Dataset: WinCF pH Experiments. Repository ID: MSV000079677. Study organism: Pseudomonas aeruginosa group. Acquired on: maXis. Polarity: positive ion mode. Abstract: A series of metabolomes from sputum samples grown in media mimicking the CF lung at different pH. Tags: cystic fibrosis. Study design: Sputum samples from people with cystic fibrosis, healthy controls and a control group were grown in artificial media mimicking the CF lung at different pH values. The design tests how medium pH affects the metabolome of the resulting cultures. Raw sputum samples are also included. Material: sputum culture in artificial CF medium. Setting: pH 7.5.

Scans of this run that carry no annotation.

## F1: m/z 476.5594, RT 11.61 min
109.0861 (0.143), 118.1038 (0.120), 150.1245 (0.127), 163.0167 (0.118), 166.1254 (0.102), 211.1698 (0.102), 237.1787 (0.114), 252.2690 (0.102),
278.1838 (0.118), 279.1927 (0.127), 307.2896 (0.102), 311.0226 (0.102), 319.1704 (0.114), 338.3952 (0.116), 391.2137 (0.125), 421.3896 (0.131),
429.4368 (0.107), 431.3767 (0.116), 456.5182 (0.105), 473.3876 (0.165), 473.5669 (0.234), 476.5614 (1.000)

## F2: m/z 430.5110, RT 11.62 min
90.9896 (0.126), 109.1216 (0.142), 136.0839 (0.115), 178.1552 (0.080), 191.1382 (0.117), 200.1213 (0.100), 203.1672 (0.086), 205.0928 (0.115),
223.2690 (0.113), 270.2342 (0.106), 280.9826 (0.071), 293.2260 (0.069), 329.2462 (0.084), 336.0625 (0.082), 338.2892 (0.080), 360.2734 (0.162),
371.3602 (0.109), 383.3659 (0.084), 387.3894 (0.080), 390.4748 (0.073), 428.4090 (0.089), 430.5075 (1.000)

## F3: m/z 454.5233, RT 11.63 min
111.1336 (0.032), 123.1243 (0.034), 150.1113 (0.034), 198.2343 (0.052), 202.2233 (0.098), 214.2622 (0.053), 226.2656 (0.206), 227.2735 (0.051),
228.2865 (0.068), 230.2596 (0.110), 242.2957 (0.049), 254.2980 (0.137), 258.2892 (0.059), 260.2964 (0.040), 282.3282 (0.089), 286.3269 (0.051),
296.3488 (0.034), 421.3293 (0.036), 436.5110 (0.101), 437.5181 (0.060), 452.5440 (1.000), 454.5215 (0.906)

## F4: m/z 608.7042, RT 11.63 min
124.0910 (0.100), 132.0147 (0.097), 175.1538 (0.097), 196.1413 (0.110), 259.1720 (0.097), 264.2781 (0.239), 268.3148 (0.109), 279.1768 (0.106),
282.3319 (1.000), 283.2871 (0.098), 283.3337 (0.337), 284.3080 (0.146), 353.4055 (0.100), 375.8821 (0.097), 482.5561 (0.208), 492.5799 (0.095),
520.6108 (0.284), 520.6780 (0.098), 605.6307 (0.100), 606.5914 (0.110), 606.6959 (0.240), 606.7454 (0.175)

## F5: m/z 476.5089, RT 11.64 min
123.0966 (0.122), 124.0945 (0.225), 126.1075 (0.131), 139.1547 (0.129), 149.0853 (0.126), 163.1571 (0.156), 191.1897 (0.140), 203.0723 (0.140),
225.0522 (0.115), 228.2376 (0.124), 250.2387 (0.140), 253.2634 (0.149), 254.2989 (0.258), 275.1427 (0.154), 282.3010 (0.133), 284.3520 (0.140),
363.3134 (0.113), 379.3315 (0.156), 431.3770 (0.131), 474.5214 (0.333), 474.9413 (0.122), 476.5084 (1.000)

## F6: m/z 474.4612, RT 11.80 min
105.0715 (0.191), 107.0695 (0.153), 109.0988 (0.309), 118.0881 (0.158), 124.0852 (0.123), 135.0080 (0.123), 166.0921 (0.131), 171.1147 (0.139),
171.8149 (0.137), 182.1883 (0.164), 203.0648 (0.120), 220.1385 (0.123), 338.1881 (0.126), 420.8248 (0.131), 429.2855 (0.169), 429.3780 (0.123),
430.3011 (0.126), 431.2418 (0.142), 460.4502 (0.126), 472.4827 (1.000), 472.5657 (0.169), 474.4608 (0.383)

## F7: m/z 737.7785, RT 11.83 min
120.9681 (0.087), 135.0008 (0.077), 137.1363 (0.099), 155.1005 (0.075), 164.0071 (0.256), 184.0763 (0.074), 198.1097 (0.070), 199.0985 (0.089),
237.2085 (0.072), 329.2584 (0.077), 379.3179 (0.076), 452.4807 (1.000), 452.5475 (0.077), 453.4776 (0.323), 466.3285 (0.094), 466.5317 (0.196),
467.5384 (0.174), 474.3467 (0.071), 482.5223 (0.097), 483.5379 (0.085), 597.5331 (0.069), 712.2532 (0.077)

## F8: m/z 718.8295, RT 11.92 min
109.1068 (0.146), 111.0894 (0.137), 184.0782 (0.273), 244.1228 (0.158), 265.2618 (0.161), 309.2981 (0.213), 370.0253 (0.146), 437.4509 (0.139),
454.5076 (0.139), 466.5421 (0.583), 467.5447 (0.309), 468.5381 (0.163), 476.4972 (0.144), 482.5354 (0.228), 575.5153 (0.403), 575.6507 (0.144),
576.5138 (0.324), 577.5272 (1.000), 578.5278 (0.216), 715.3965 (0.175), 716.8096 (0.391), 718.8281 (0.755)

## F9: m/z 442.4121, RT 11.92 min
95.0889 (0.109), 106.0690 (0.114), 111.0391 (0.096), 119.0935 (0.098), 127.1115 (0.114), 135.1133 (0.098), 148.9777 (0.118), 171.1947 (0.212),
217.1581 (0.098), 229.1174 (0.107), 244.1694 (0.096), 278.2902 (0.155), 282.3170 (0.146), 285.2571 (0.096), 343.1797 (0.105), 397.3071 (0.103),
399.2788 (0.109), 401.2991 (0.111), 403.3644 (0.109), 422.4807 (0.135), 440.4875 (0.295), 442.4125 (1.000)

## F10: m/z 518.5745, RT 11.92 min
54.9909 (0.119), 123.1184 (0.126), 150.1032 (0.106), 233.1883 (0.104), 242.2628 (0.115), 256.2603 (0.119), 268.3002 (0.113), 281.1559 (0.188),
294.2812 (0.112), 313.2153 (0.102), 335.3628 (0.099), 352.3914 (0.100), 432.8813 (0.100), 476.4972 (0.126), 492.5371 (0.112), 503.5341 (0.147),
512.0897 (0.119), 515.2433 (0.115), 516.2093 (0.108), 516.3578 (0.182), 516.5533 (0.195), 518.5742 (1.000)

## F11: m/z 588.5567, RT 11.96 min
97.0804 (0.103), 121.0697 (0.115), 133.0934 (0.103), 165.0947 (0.113), 195.1334 (0.133), 203.1825 (0.105), 207.1344 (0.111), 264.2747 (0.113),
270.3356 (0.103), 275.2840 (0.099), 282.2933 (0.119), 286.3254 (0.090), 301.1786 (0.119), 308.2013 (0.099), 329.1743 (0.111), 360.2793 (0.136),
483.5415 (0.099), 544.4771 (0.107), 544.5931 (0.135), 586.5688 (0.156), 586.6384 (0.152), 588.5558 (1.000)

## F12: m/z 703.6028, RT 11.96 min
56.9220 (0.064), 166.1055 (0.120), 184.0813 (1.000), 185.0842 (0.061), 208.9349 (0.063), 233.1814 (0.061), 241.1773 (0.071), 260.9568 (0.084),
353.2320 (0.081), 372.3047 (0.063), 377.2844 (0.063), 381.3222 (0.067), 438.5299 (0.061), 452.4843 (0.067), 466.5573 (0.158), 483.5547 (0.061),
492.5703 (0.072), 539.6224 (0.065), 568.5793 (0.083), 635.6307 (0.092), 661.6053 (0.064), 700.6097 (0.079)

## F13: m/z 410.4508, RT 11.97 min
102.0967 (0.129), 128.1181 (0.104), 158.1573 (0.135), 197.2311 (0.123), 200.2056 (0.181), 202.2174 (0.104), 236.1809 (0.121), 239.2764 (0.083),
268.3100 (0.114), 270.2868 (0.102), 270.3391 (0.083), 273.1638 (0.121), 285.2232 (0.091), 301.1371 (0.089), 322.1863 (0.085), 343.2316 (0.102),
367.1904 (0.085), 378.4189 (0.121), 391.2180 (0.123), 392.4496 (0.085), 406.8463 (0.085), 410.4525 (1.000)

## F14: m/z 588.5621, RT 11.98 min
89.0805 (0.067), 107.0740 (0.054), 124.0839 (0.051), 166.0997 (0.053), 195.1282 (0.053), 248.2167 (0.057), 268.2740 (0.059), 274.1270 (0.081),
286.3253 (0.066), 308.3145 (0.066), 310.6840 (0.079), 333.1427 (0.067), 354.7282 (0.058), 404.2808 (0.051), 431.2638 (0.050), 459.3527 (0.056),
554.6092 (0.078), 568.5525 (0.051), 572.6066 (0.060), 586.5267 (0.064), 586.5981 (0.107), 588.5630 (1.000)

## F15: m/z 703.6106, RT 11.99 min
102.9089 (0.149), 105.0962 (0.141), 125.0089 (0.145), 127.1561 (0.108), 159.9603 (0.128), 166.1040 (0.114), 177.0074 (0.106), 177.1238 (0.139),
184.0833 (1.000), 208.1134 (0.116), 341.2680 (0.112), 393.4509 (0.163), 395.0850 (0.149), 405.2567 (0.141), 406.3659 (0.139), 466.5619 (0.426),
467.5735 (0.143), 479.1291 (0.108), 480.5719 (0.169), 482.5727 (0.134), 666.5047 (0.110), 700.7196 (0.183)

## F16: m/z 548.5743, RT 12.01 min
123.1195 (0.129), 155.0426 (0.125), 169.2030 (0.121), 226.2677 (0.225), 249.2823 (0.157), 252.2819 (0.247), 254.3018 (0.164), 256.2769 (0.153),
264.2845 (1.000), 264.3227 (0.141), 265.2910 (0.562), 270.3223 (0.131), 282.3002 (0.386), 282.3311 (0.425), 325.0364 (0.125), 468.5678 (0.125),
492.5822 (0.403), 531.5654 (0.186), 532.5889 (0.217), 534.6190 (0.160), 545.6089 (0.147), 546.6164 (0.211)

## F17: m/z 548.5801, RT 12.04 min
83.0785 (0.123), 111.9711 (0.147), 211.2239 (0.120), 226.2741 (0.188), 254.2999 (0.208), 264.2862 (1.000), 265.2884 (0.283), 268.3143 (0.213),
281.0998 (0.132), 282.2988 (0.230), 282.3385 (0.566), 284.3190 (0.211), 310.3281 (0.127), 367.4467 (0.120), 426.4324 (0.169), 492.5880 (0.123),
508.5847 (0.118), 520.6269 (0.151), 530.5785 (0.127), 545.6241 (0.230), 546.5675 (0.188), 546.6273 (0.289)

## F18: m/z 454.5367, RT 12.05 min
106.9563 (0.072), 165.1615 (0.074), 173.0920 (0.074), 198.2373 (0.109), 212.1112 (0.081), 226.2700 (0.214), 228.2512 (0.094), 229.2503 (0.110),
230.2679 (0.122), 232.2669 (0.081), 254.3042 (0.275), 255.3091 (0.135), 258.3052 (0.138), 268.3156 (0.081), 275.1839 (0.078), 282.3415 (0.203),
297.3715 (0.074), 436.5215 (0.186), 437.5302 (0.087), 452.5206 (0.167), 452.5520 (0.179), 454.5367 (1.000)

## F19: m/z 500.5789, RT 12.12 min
110.1201 (0.075), 115.0982 (0.066), 137.1495 (0.084), 147.1062 (0.071), 151.1064 (0.091), 158.2084 (0.064), 193.2330 (0.066), 199.1974 (0.099),
216.2115 (0.085), 217.1332 (0.094), 226.2789 (0.065), 254.3136 (0.074), 255.3185 (0.113), 256.3193 (0.067), 343.1703 (0.065), 397.4702 (0.065),
445.0074 (0.103), 457.3876 (0.104), 462.5493 (0.090), 465.5703 (0.075), 497.6056 (0.066), 500.5795 (1.000)

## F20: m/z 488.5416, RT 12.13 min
109.1195 (0.409), 119.1056 (0.437), 123.1154 (0.437), 123.1331 (0.366), 147.1351 (0.387), 150.0818 (0.409), 189.1486 (0.387), 189.1814 (0.465),
221.0289 (0.387), 240.2975 (0.444), 257.2654 (0.366), 257.2980 (0.415), 259.3133 (0.465), 279.1315 (0.387), 280.3328 (0.634), 291.0259 (0.387),
294.3457 (0.387), 381.1310 (0.430), 405.2480 (0.387), 406.1569 (0.394), 483.8113 (0.444), 486.5634 (1.000)

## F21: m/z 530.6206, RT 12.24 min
107.1222 (0.118), 135.0273 (0.108), 149.1614 (0.091), 161.1615 (0.103), 291.2546 (0.088), 293.3060 (0.164), 328.2924 (0.103), 329.3053 (0.088),
330.2729 (0.085), 335.2809 (0.086), 359.2834 (0.090), 393.2985 (0.102), 401.7567 (0.115), 404.0471 (0.090), 469.4773 (0.083), 484.5166 (0.091),
487.4528 (0.088), 511.6576 (0.091), 527.6472 (0.098), 528.6460 (0.294), 528.7205 (0.120), 530.6201 (1.000)

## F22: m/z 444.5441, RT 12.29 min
97.0977 (0.071), 123.1053 (0.075), 124.1131 (0.088), 150.1302 (0.051), 188.1777 (0.082), 253.2488 (0.085), 281.2999 (0.075), 283.2438 (0.090),
307.2176 (0.095), 311.1606 (0.063), 330.3092 (0.088), 346.2757 (0.071), 355.1060 (0.093), 355.4133 (0.080), 387.2476 (0.058), 398.3224 (0.090),
403.4890 (0.061), 414.0353 (0.080), 418.8182 (0.116), 438.3451 (0.103), 442.5249 (0.064), 444.5442 (1.000)

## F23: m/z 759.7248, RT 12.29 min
124.1109 (0.235), 159.9937 (0.119), 163.0305 (0.206), 165.0470 (0.121), 165.9549 (0.113), 168.1440 (0.111), 184.1110 (1.000), 185.1116 (0.158),
216.9600 (0.123), 222.1531 (0.130), 251.2082 (0.140), 255.1315 (0.115), 397.4619 (0.134), 435.4738 (0.128), 504.4594 (0.117), 530.7025 (0.121),
646.7807 (0.113), 701.7241 (0.117), 755.7934 (0.123), 756.5814 (0.146), 756.8533 (0.175), 759.7343 (0.282)

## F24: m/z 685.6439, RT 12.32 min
123.1221 (0.160), 180.1489 (0.120), 283.3172 (0.102), 332.3502 (0.102), 358.3278 (0.104), 376.1789 (0.111), 386.2706 (0.139), 417.3555 (0.107),
521.7047 (0.100), 543.5490 (0.109), 576.5530 (0.116), 590.6288 (0.109), 617.6403 (1.000), 617.7830 (0.111), 618.6407 (0.286), 622.8618 (0.100),
681.7594 (0.111), 682.7341 (0.146), 682.8566 (0.235), 683.7394 (0.306), 683.7866 (0.120), 683.8716 (0.144)

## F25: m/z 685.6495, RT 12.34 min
137.1610 (0.129), 145.1433 (0.137), 164.0445 (0.129), 176.1048 (0.184), 178.1712 (0.159), 180.1162 (0.147), 181.2332 (0.139), 219.2608 (0.142),
222.1314 (0.142), 344.4178 (0.147), 375.3969 (0.149), 428.5048 (0.134), 509.6680 (0.144), 543.5690 (0.172), 597.7979 (0.134), 617.6483 (1.000),
618.6519 (0.366), 619.6649 (0.172), 620.9056 (0.142), 682.8887 (0.134), 683.5902 (0.172), 683.7598 (0.169)

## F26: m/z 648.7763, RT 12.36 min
95.1093 (0.064), 114.0174 (0.070), 123.1095 (0.071), 124.1160 (0.082), 139.1393 (0.079), 142.1524 (0.058), 143.0664 (0.076), 247.3007 (0.071),
264.3292 (1.000), 265.3319 (0.315), 266.3309 (0.070), 267.3286 (0.067), 282.3427 (0.365), 283.3477 (0.143), 349.4279 (0.058), 361.3603 (0.062),
532.7421 (0.063), 569.6224 (0.071), 631.7870 (0.066), 645.6724 (0.085), 646.7736 (0.246), 648.7714 (0.258)

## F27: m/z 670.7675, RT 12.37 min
124.1175 (0.136), 157.1378 (0.178), 160.1249 (0.164), 166.1354 (1.000), 167.1510 (0.159), 188.1513 (0.148), 203.1930 (0.150), 265.3120 (0.142),
283.3270 (0.145), 297.3427 (0.320), 309.0531 (0.142), 311.3571 (0.156), 312.3857 (0.161), 326.3974 (0.153), 394.4601 (0.153), 412.4774 (0.259),
464.5202 (0.145), 508.6849 (0.156), 511.1020 (0.170), 621.6955 (0.153), 668.5750 (0.209), 670.7679 (0.599)

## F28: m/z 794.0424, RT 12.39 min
107.1150 (0.070), 130.1548 (0.079), 157.1222 (0.080), 164.0475 (0.078), 176.0032 (0.083), 184.1218 (0.129), 185.1198 (0.075), 198.9079 (0.071),
232.2096 (0.083), 285.2893 (0.068), 312.3787 (0.076), 320.3309 (0.096), 371.0692 (0.070), 482.6596 (0.119), 508.6711 (1.000), 509.6718 (0.713),
510.6758 (0.118), 535.7256 (0.105), 537.7476 (0.071), 572.6029 (0.082), 591.6362 (0.086), 790.9436 (0.079)

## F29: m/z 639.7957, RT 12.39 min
95.1123 (0.124), 109.1471 (0.203), 130.1004 (0.124), 132.1331 (0.122), 133.1382 (0.122), 135.1529 (0.168), 251.3088 (0.124), 264.3309 (0.311),
319.3034 (0.122), 339.3725 (0.576), 340.3797 (0.209), 355.4255 (0.118), 355.9204 (0.137), 429.3874 (0.120), 441.0704 (0.147), 469.6512 (0.135),
477.6510 (0.128), 508.6664 (1.000), 508.9841 (0.132), 603.6793 (0.431), 636.8635 (0.151), 637.6883 (0.199)

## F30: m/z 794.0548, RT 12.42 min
137.1680 (0.090), 184.1197 (0.088), 268.8561 (0.070), 305.3248 (0.073), 330.2700 (0.091), 403.3560 (0.069), 480.6624 (0.081), 482.6523 (0.344),
508.6726 (1.000), 509.6768 (0.344), 510.6873 (0.125), 523.7216 (0.066), 538.7037 (0.084), 538.7373 (0.095), 538.8098 (0.088), 592.6429 (0.073),
643.6811 (0.066), 673.8040 (0.093), 748.6747 (0.079), 756.8044 (0.084), 790.8112 (0.093), 791.0029 (0.072)

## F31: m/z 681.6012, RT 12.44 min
121.0073 (0.053), 121.0991 (0.060), 125.1179 (0.052), 147.1537 (0.142), 174.1474 (0.062), 213.8555 (0.069), 225.1979 (0.052), 247.2622 (0.070),
325.1642 (0.130), 343.1747 (0.055), 381.2397 (0.250), 382.2419 (0.120), 384.2398 (0.061), 437.3196 (0.163), 437.3597 (0.065), 438.3914 (0.054),
457.2718 (0.054), 457.4290 (0.089), 482.6624 (0.083), 513.3645 (0.086), 663.8220 (0.053), 681.5988 (1.000)

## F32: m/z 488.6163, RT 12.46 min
96.0835 (0.696), 109.1321 (0.957), 133.0281 (0.580), 149.0309 (1.000), 150.1791 (0.754), 151.1645 (0.609), 175.0531 (0.914), 179.1562 (0.812),
206.2487 (1.000), 210.1066 (0.565), 216.9742 (0.812), 237.1818 (0.623), 238.2945 (0.536), 337.4187 (0.420), 339.2654 (0.652), 443.5061 (0.493),
444.4989 (0.507), 478.7541 (0.580), 485.6823 (0.638), 486.5458 (0.826), 486.5765 (0.406), 486.7782 (0.768)

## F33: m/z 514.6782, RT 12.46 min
97.1288 (0.117), 105.1097 (0.084), 111.1203 (0.105), 124.1185 (0.112), 144.1449 (0.155), 153.1483 (0.103), 202.8056 (0.105), 218.1765 (0.134),
235.2355 (0.084), 237.1727 (0.126), 455.5356 (0.108), 464.3526 (0.117), 465.6509 (0.178), 466.6608 (0.129), 467.4422 (0.119), 468.2335 (0.103),
493.6881 (0.098), 505.8754 (0.110), 510.8239 (0.108), 511.6985 (0.279), 512.6673 (0.164), 514.6794 (1.000)

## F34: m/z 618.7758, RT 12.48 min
98.1042 (0.153), 109.1147 (0.132), 110.1200 (0.130), 111.1262 (0.130), 133.1213 (0.124), 150.1413 (0.109), 166.1466 (0.105), 177.1683 (0.105),
189.0985 (0.118), 209.1706 (0.109), 251.2570 (0.115), 291.3207 (0.155), 309.3712 (0.105), 350.2024 (0.138), 482.6845 (0.118), 508.7044 (0.173),
517.6868 (0.120), 520.7446 (0.132), 546.6739 (0.153), 615.3967 (0.118), 616.7548 (0.196), 618.7758 (1.000)

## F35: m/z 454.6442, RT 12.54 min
124.1263 (0.652), 185.0316 (0.667), 187.1497 (0.783), 205.0690 (1.000), 221.8932 (0.898), 235.2065 (0.768), 238.1825 (0.783), 265.2323 (0.739),
403.3832 (0.652), 424.4343 (0.768), 436.7027 (0.928)

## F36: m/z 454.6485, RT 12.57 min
100.0101 (0.774), 123.1616 (0.803), 167.1242 (0.676), 168.1590 (0.845), 175.2076 (0.747), 177.1101 (0.859), 185.0391 (0.662), 185.1933 (0.591),
200.1475 (0.831), 269.0436 (0.620), 273.2437 (0.591), 281.2279 (0.690), 359.3212 (1.000), 381.4300 (0.774), 394.3983 (0.620), 411.7521 (0.747)

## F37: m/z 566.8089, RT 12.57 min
161.1894 (0.182), 226.2017 (0.167), 283.3393 (0.201), 285.2732 (0.164), 322.2984 (0.195), 335.2646 (0.216), 441.2479 (0.185), 478.7003 (0.198),
479.7016 (0.182), 499.7073 (0.201), 509.7577 (0.167), 510.7349 (1.000), 511.7345 (0.243), 518.7149 (0.198), 520.7554 (0.675), 528.3403 (0.179),
546.7543 (0.161), 549.5126 (0.167), 549.7568 (0.219), 563.6812 (0.204), 564.8295 (0.495), 566.8099 (0.973)

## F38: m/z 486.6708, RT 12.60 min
97.1315 (0.041), 101.0937 (0.061), 124.1291 (0.047), 163.2042 (0.053), 213.9596 (0.057), 215.0865 (0.051), 227.7948 (0.048), 233.8842 (0.049),
267.1748 (0.049), 278.3279 (0.059), 319.3677 (0.044), 364.0401 (0.047), 365.2702 (0.046), 440.5056 (0.048), 463.3692 (0.040), 464.6743 (0.050),
465.6790 (0.128), 466.6935 (0.112), 483.7007 (1.000), 484.7014 (0.824), 486.6690 (0.546)

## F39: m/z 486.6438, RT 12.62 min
97.1047 (0.040), 124.1202 (0.049), 135.0923 (0.045), 166.1419 (0.100), 167.1222 (0.050), 177.1889 (0.051), 190.0926 (0.056), 223.1912 (0.046),
255.1392 (0.045), 275.1711 (0.046), 289.2234 (0.051), 367.9264 (0.077), 419.4552 (0.050), 439.2811 (0.040), 453.9181 (0.047), 465.6559 (0.109),
466.6581 (0.061), 483.5881 (0.044), 483.6755 (1.000), 484.4979 (0.044), 484.6769 (0.687)

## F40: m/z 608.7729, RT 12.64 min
111.1316 (0.236), 135.0231 (0.200), 153.1913 (0.225), 180.0007 (0.200), 235.2443 (0.196), 265.3195 (0.232), 280.3452 (0.204), 281.0558 (0.207),
284.3427 (1.000), 285.3473 (0.514), 301.3526 (0.207), 313.3303 (0.221), 339.3506 (0.279), 506.6675 (0.200), 519.5958 (0.271), 520.6679 (0.825),
521.6790 (0.268), 538.6850 (0.275), 539.6912 (0.279), 605.6938 (0.450), 606.8037 (0.336), 608.7736 (0.322)

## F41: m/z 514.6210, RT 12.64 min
109.1351 (0.130), 117.0898 (0.230), 123.1395 (0.208), 124.1098 (0.166), 167.2077 (0.133), 256.3073 (0.120), 262.2064 (0.201), 271.1629 (0.146),
309.2267 (0.133), 312.1385 (0.117), 324.3839 (0.179), 362.4277 (0.159), 373.3630 (0.166), 377.1524 (0.159), 392.4459 (0.117), 397.4316 (0.237),
405.4533 (0.182), 498.5296 (0.117), 510.6533 (0.117), 511.6602 (0.244), 512.6613 (0.120), 514.6174 (1.000)

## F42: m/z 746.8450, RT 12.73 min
124.0869 (0.213), 177.1154 (0.110), 184.0734 (0.167), 208.1023 (0.141), 264.2701 (0.120), 285.1239 (0.120), 451.8862 (0.108), 466.5260 (0.129),
468.5099 (0.118), 481.5562 (0.130), 482.5402 (0.175), 494.5698 (0.428), 495.5612 (0.253), 522.6005 (0.137), 602.5173 (0.120), 603.5305 (0.118),
612.4112 (0.130), 617.5093 (0.130), 709.4244 (0.135), 744.5754 (0.149), 744.8273 (0.295), 746.8438 (1.000)

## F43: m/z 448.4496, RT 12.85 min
93.0700 (0.119), 124.0868 (0.211), 125.0840 (0.102), 137.1081 (0.111), 139.0946 (0.092), 148.9887 (0.111), 167.1626 (0.132), 196.1654 (0.094),
208.1072 (0.134), 228.0331 (0.092), 228.2253 (0.094), 236.9618 (0.103), 259.1305 (0.096), 315.1916 (0.098), 338.1161 (0.100), 340.1477 (0.109),
384.6812 (0.138), 403.3194 (0.100), 405.2333 (0.094), 445.4550 (0.172), 446.4583 (0.176), 448.4517 (1.000)

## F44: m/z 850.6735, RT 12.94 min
135.1176 (0.107), 226.9503 (0.194), 235.1000 (0.114), 274.9260 (0.107), 313.2761 (0.100), 477.2086 (0.097), 482.5186 (0.115), 483.5435 (0.141),
494.5587 (0.200), 522.5901 (0.148), 523.5974 (0.114), 539.6044 (0.122), 547.5524 (0.107), 549.4879 (0.263), 550.4969 (0.143), 576.3695 (0.098),
578.5067 (0.104), 599.4890 (0.097), 644.6718 (0.102), 675.6319 (0.095), 848.6945 (0.102), 850.6728 (1.000)

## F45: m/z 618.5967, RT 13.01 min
105.0335 (0.091), 110.0609 (0.097), 124.0905 (0.109), 134.9997 (0.092), 158.9602 (0.101), 167.1427 (0.092), 252.2712 (0.085), 264.2682 (1.000),
278.2846 (0.085), 282.2797 (0.405), 296.3249 (0.098), 328.3529 (0.084), 368.3221 (0.085), 482.5298 (0.086), 491.1122 (0.105), 492.5537 (0.133),
494.5621 (0.173), 575.1766 (0.098), 604.5901 (0.130), 616.5253 (0.108), 616.5806 (0.091), 618.5975 (0.477)

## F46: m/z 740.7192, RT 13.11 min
120.9996 (0.249), 124.1220 (0.110), 157.0715 (0.082), 164.0531 (1.000), 184.1210 (0.285), 185.1274 (0.135), 276.9722 (0.086), 415.3321 (0.140),
482.6545 (0.094), 494.6944 (0.107), 577.6740 (0.090), 597.6492 (0.148), 598.6521 (0.091), 599.6680 (0.258), 601.6843 (0.266), 603.6971 (0.220),
681.6580 (0.093), 682.6650 (0.111), 696.6459 (0.089), 697.6652 (0.194), 738.7040 (0.091), 740.7115 (0.242)

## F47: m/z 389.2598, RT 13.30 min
104.1118 (0.192), 134.0201 (0.192), 184.0710 (0.311), 198.9680 (0.376), 200.1847 (0.186), 209.2166 (0.203), 239.1405 (0.260), 250.9376 (0.381),
253.1384 (0.203), 257.1501 (0.186), 258.0424 (0.590), 264.2719 (0.313), 270.1678 (0.206), 290.1812 (0.203), 349.9450 (0.192), 362.2617 (0.421),
362.8662 (0.186), 365.2847 (0.192), 371.2661 (1.000), 380.2690 (0.418), 380.7786 (0.215), 387.2476 (0.232)

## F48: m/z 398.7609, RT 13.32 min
181.0225 (0.189), 184.0717 (0.438), 205.1965 (0.169), 256.0027 (0.275), 265.1355 (0.239), 271.1423 (0.220), 313.2082 (0.169), 319.1966 (0.627),
320.1997 (0.195), 329.1942 (0.316), 337.2045 (1.000), 338.2075 (0.352), 339.2201 (0.216), 341.1950 (0.201), 352.8402 (0.210), 356.2199 (0.191),
362.2553 (0.195), 362.7590 (0.256), 371.2643 (0.290), 371.7701 (0.269), 375.8339 (0.167), 379.2491 (0.242)
